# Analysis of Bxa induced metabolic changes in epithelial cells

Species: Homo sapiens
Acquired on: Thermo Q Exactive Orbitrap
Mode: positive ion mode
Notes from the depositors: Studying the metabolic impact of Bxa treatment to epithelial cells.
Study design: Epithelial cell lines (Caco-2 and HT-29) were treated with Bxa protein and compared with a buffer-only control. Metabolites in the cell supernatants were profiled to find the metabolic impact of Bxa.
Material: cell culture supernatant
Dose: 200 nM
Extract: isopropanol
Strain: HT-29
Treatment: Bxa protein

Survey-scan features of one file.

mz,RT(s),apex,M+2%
645.359,574,1.2e5,6
499.755,574,6.6e4,-
683.306,574,6.5e4,-
623.377,574,5.4e4,-
437.192,574,4.8e4,-
337.183,574,3.9e4,-
215.088,574,3.1e4,-
580.288,574,3.1e4,-
521.737,574,2.6e4,-
530.199,574,2.3e4,-
331.166,574,1.7e5,-
191.077,574,1.5e5,-
667.341,574,1.1e5,6
359.165,574,7.1e4,-
426.201,574,7.0e4,-
689.323,574,7.0e4,-
315.201,574,6.4e4,-
72.081,574,5.5e4,-
185.069,574,4.7e4,-
353.148,574,4.1e4,-
661.324,574,4.0e4,-
518.227,574,3.8e4,-
440.200,574,2.9e4,-
591.280,574,2.6e4,-
101.107,574,2.4e4,-
527.252,574,2.2e4,-
503.735,574,2.0e4,-
491.264,574,1.9e4,-
175.115,574,3.6e4,-
418.218,574,2.2e4,-
510.746,575,5.2e4,-
541.236,575,3.9e4,-
559.246,575,2.3e4,-
116.071,577,1.2e5,-
227.137,577,2.2e4,-
309.166,578,3.4e4,-
366.151,578,2.3e4,-
291.185,579,8.0e4,-
170.092,579,2.0e4,-
246.156,579,4.9e4,-
